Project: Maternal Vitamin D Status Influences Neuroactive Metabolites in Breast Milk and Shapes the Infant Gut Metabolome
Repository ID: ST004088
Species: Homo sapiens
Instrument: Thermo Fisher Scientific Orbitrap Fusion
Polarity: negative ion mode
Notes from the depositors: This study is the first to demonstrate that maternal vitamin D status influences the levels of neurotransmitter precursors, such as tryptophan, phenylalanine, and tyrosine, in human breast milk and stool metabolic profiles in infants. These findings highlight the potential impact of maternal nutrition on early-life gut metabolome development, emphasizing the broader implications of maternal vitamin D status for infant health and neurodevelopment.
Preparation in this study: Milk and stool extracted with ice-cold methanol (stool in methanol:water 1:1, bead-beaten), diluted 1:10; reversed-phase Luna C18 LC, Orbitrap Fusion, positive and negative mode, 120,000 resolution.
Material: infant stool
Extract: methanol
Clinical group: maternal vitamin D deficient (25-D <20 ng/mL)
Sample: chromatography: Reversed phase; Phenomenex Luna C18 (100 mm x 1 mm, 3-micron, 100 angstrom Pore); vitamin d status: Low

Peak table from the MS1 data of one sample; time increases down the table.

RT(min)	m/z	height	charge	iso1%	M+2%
36.58	117.019	8.3e4	-	-	-
36.58	247.962	1.7e4	-	-	-
36.60	353.856	1.8e4	-	-	-
36.61	515.787	1.6e4	-	-	-
36.62	112.985	7.9e4	-	-	-
36.62	129.056	5.0e4	-	-	-
36.62	362.983	2.0e4	-	-	-
36.64	145.051	4.4e4	-	-	-
36.64	101.941	3.6e4	-	-	-
36.67	353.856	1.7e4	-	-	-
36.68	362.956	2.0e4	-	-	-
36.70	145.051	4.6e4	-	-	-
36.70	236.926	4.1e4	-	-	-
36.71	135.902	2.8e4	-	-	-
36.73	350.858	4.7e4	-	-	-
36.75	362.958	1.7e4	-	-	-
36.76	112.986	8.3e4	-	-	-
36.76	174.956	6.3e4	-	-	-
36.78	202.071	1.5e4	-	-	-
36.79	192.929	2.3e4	-	-	-
36.79	353.856	1.8e4	-	-	-
36.80	181.992	1.9e4	-	-	-
36.81	112.985	7.7e4	-	-	-
36.82	129.056	5.1e4	-	-	-
36.83	145.051	4.5e4	-	-	-
36.83	353.856	1.7e4	-	-	-
36.85	488.755	1.8e4	-	-	-
36.86	202.072	1.6e4	-	-	-
36.89	144.067	9.2e4	-	-	-
36.89	112.986	8.1e4	-	-	-
36.89	289.937	2.0e4	-	-	-
36.96	207.837	7.6e4	-	-	-
36.97	145.051	4.7e4	-	-	-
36.99	144.067	9.3e4	-	-	-
37.02	129.056	6.2e4	-	-	-
37.02	202.071	1.6e4	-	-	-
37.03	146.939	1.0e5	-	-	-
37.04	162.982	4.6e4	-	-	-
37.07	145.051	4.7e4	-	-	-
37.08	144.067	8.7e4	-	-	-
37.08	353.856	1.5e4	-	-	-
37.10	112.986	8.5e4	-	-	-
37.10	131.035	2.7e4	-	-	-
37.13	125.873	3.4e4	-	-	-
37.15	135.971	1.5e4	-	-	-
37.16	129.056	6.7e4	-	-	-
37.16	144.067	9.6e4	-	-	-
37.19	202.084	1.5e4	-	-	-
37.22	145.051	4.4e4	-	-	-
37.25	145.051	4.0e4	-	-	-
37.25	125.873	3.4e4	-	-	-
37.26	144.067	9.4e4	-	-	-
37.31	145.051	4.6e4	-	-	-
37.31	202.084	1.6e4	-	-	-
37.31	144.067	8.2e4	-	-	-
37.32	342.824	5.4e4	-	-	-
37.32	344.821	2.1e4	-	-	-
37.33	209.834	6.5e4	-	-	-
37.34	127.870	3.2e4	-	-	-
37.34	297.827	3.6e4	-	-	-
37.34	219.863	1.7e4	-	-	-
37.35	135.902	4.3e4	-	-	-
37.35	332.796	2.3e4	-	-	-
37.35	161.850	2.1e4	-	-	-
37.35	314.735	2.0e4	-	-	-
37.35	193.816	1.8e4	-	-	-
37.35	159.860	1.6e4	-	-	-
37.35	223.902	1.6e4	-	-	-
37.36	160.842	6.3e4	-	-	-
37.36	162.839	6.3e4	-	-	-
37.36	201.802	4.6e4	-	-	-
37.36	127.870	3.5e4	-	-	-
37.36	164.836	1.8e4	-	-	-
37.36	137.899	1.7e4	-	-	-
37.36	163.847	1.6e4	-	-	-
37.37	125.873	5.7e4	-	-	-
37.37	171.066	2.6e4	-	-	-
37.38	312.738	1.7e4	-	-	-
37.38	136.910	1.6e4	-	-	-
37.39	125.873	4.6e4	-	-	-
37.39	157.863	2.6e4	-	-	-
37.42	145.051	4.5e4	-	-	-
37.42	144.067	8.7e4	-	-	-
37.42	161.046	1.8e4	-	-	-
37.44	187.861	2.3e4	-	-	-
37.45	159.086	1.9e4	-	-	-
37.46	189.858	1.5e4	-	-	-
37.48	146.939	7.9e4	-	-	-
37.50	144.992	2.7e4	-	-	-
37.51	162.982	4.9e4	-	-	-
37.51	121.029	2.6e4	-	-	-
37.52	129.056	7.6e4	-	-	-
37.53	145.051	4.4e4	-	-	-
37.56	131.071	2.0e4	-	-	-
37.57	146.939	8.4e4	1	4	4
37.58	145.051	4.3e4	-	-	-
37.62	216.877	2.1e4	-	-	-
37.63	144.067	9.1e4	-	-	-
37.63	243.899	8.4e4	-	-	-
37.63	369.843	4.7e4	-	-	-
37.63	324.846	3.3e4	-	-	-
37.63	245.895	3.1e4	-	-	-
37.63	224.909	2.9e4	-	-	-
37.63	259.878	2.5e4	-	-	-
37.63	276.868	2.5e4	-	-	-
37.63	242.887	2.3e4	-	-	-
37.63	195.906	2.2e4	-	-	-
37.63	249.849	2.1e4	-	-	-
37.63	286.897	1.8e4	-	-	-
37.63	386.834	1.6e4	-	-	-
37.63	115.004	4.1e4	-	-	-
37.63	269.907	3.5e4	-	-	-
37.64	214.880	6.6e4	-	-	-
37.64	207.919	3.1e4	-	-	-
37.64	224.921	1.7e4	1	21	-
37.67	144.067	8.5e4	-	-	-
37.68	115.004	5.2e4	-	-	-
37.69	145.051	4.6e4	-	-	-
37.69	180.989	2.2e4	-	-	-
37.71	121.029	2.4e4	-	-	-
37.75	144.067	8.8e4	-	-	-
37.75	145.051	4.8e4	1	12	-
37.78	202.072	1.6e4	-	-	-
37.79	115.004	3.0e4	-	-	-
37.82	129.056	7.2e4	-	-	-
37.82	102.949	1.8e4	-	-	-
37.84	146.939	8.6e4	-	-	-
37.84	202.071	1.5e4	-	-	-
37.88	121.029	2.7e4	-	-	-
37.89	202.072	1.6e4	-	-	-
37.91	144.067	8.3e4	-	-	-
37.92	145.051	4.1e4	-	-	-
37.94	145.051	4.2e4	-	-	-
37.98	129.056	7.5e4	-	-	-
37.98	145.051	4.0e4	-	-	-
37.98	121.029	2.8e4	-	-	-
37.98	202.071	1.6e4	-	-	-
37.99	112.986	8.1e4	-	-	-
38.02	144.067	8.4e4	-	-	-
38.04	145.051	4.4e4	-	-	-
38.05	106.041	1.6e4	-	-	-
38.07	145.051	4.0e4	-	-	-
38.11	145.051	4.1e4	-	-	-
38.12	121.029	3.0e4	-	-	-
38.12	103.040	1.7e4	-	-	-
38.14	129.056	7.6e4	-	-	-
38.15	144.067	8.6e4	-	-	-
38.16	112.986	7.8e4	-	-	-
38.16	135.971	5.5e4	-	-	-
38.20	145.051	4.3e4	-	-	-
38.21	207.931	1.1e5	-	-	-
38.22	112.986	7.6e4	-	-	-
38.27	144.067	8.4e4	-	-	-
38.28	146.939	9.0e4	1	4	-
38.28	117.019	8.2e4	-	-	-
38.29	145.051	4.0e4	-	-	-
38.31	116.035	2.3e4	-	-	-
38.35	146.939	8.1e4	-	-	-
38.37	202.071	2.1e4	-	-	-
38.40	144.067	8.2e4	-	-	-
38.42	144.067	8.5e4	-	-	-
38.43	131.035	2.5e4	-	-	-
38.43	180.989	1.9e4	-	-	-
38.46	162.982	3.9e4	-	-	-
38.48	144.067	7.4e4	-	-	-
38.52	144.067	8.1e4	-	-	-
38.52	145.051	4.2e4	-	-	-
38.53	207.931	1.2e5	-	-	-
38.55	112.986	8.3e4	-	-	-
38.58	121.029	2.9e4	-	-	-
38.60	145.051	4.3e4	-	-	-
38.62	145.051	4.3e4	-	-	-
38.65	202.071	1.6e4	-	-	-
38.66	121.029	3.0e4	-	-	-
38.67	129.056	8.3e4	-	-	-
38.70	145.051	4.3e4	-	-	-
38.72	112.986	1.0e5	-	-	-
38.72	115.040	2.0e4	-	-	-
38.77	146.939	8.7e4	-	-	-
38.77	145.051	4.1e4	-	-	-
38.81	141.031	2.4e4	-	-	-
38.84	202.071	1.6e4	-	-	-
38.87	202.071	1.9e4	-	-	-
38.89	112.986	1.1e5	-	-	-
38.91	144.067	8.4e4	-	-	-
38.91	129.056	8.1e4	-	-	-
38.91	145.051	4.5e4	-	-	-
38.92	121.029	3.2e4	-	-	-
38.96	116.928	1.2e5	-	-	-
38.98	129.056	7.7e4	-	-	-
39.01	145.051	4.6e4	-	-	-
39.03	129.056	7.6e4	-	-	-
39.08	145.931	1.2e5	-	-	-
39.10	144.067	7.6e4	-	-	-
39.11	121.029	3.1e4	-	-	-
39.11	202.071	1.6e4	-	-	-
39.13	144.067	7.8e4	-	-	-
39.13	112.986	6.8e4	-	-	-
39.13	115.040	1.8e4	-	-	-
39.14	116.929	1.1e5	-	-	-
39.16	145.051	4.3e4	-	-	-
39.22	145.931	1.1e5	-	-	-
39.22	387.114	1.9e4	-	-	-
39.26	112.986	6.4e4	-	-	-
39.26	144.067	8.3e4	-	-	-
39.27	116.928	1.2e5	-	-	-
39.28	145.051	4.2e4	-	-	-
39.28	121.029	3.3e4	-	-	-
39.29	129.056	8.3e4	-	-	-
39.35	202.071	1.7e4	-	-	-
39.40	112.986	6.0e4	-	-	-
39.42	145.051	4.5e4	-	-	-
39.42	121.029	3.3e4	-	-	-
39.45	144.067	8.3e4	-	-	-
39.46	177.040	3.7e4	-	-	-
39.47	145.051	4.1e4	-	-	-
39.47	116.928	1.1e5	-	-	-
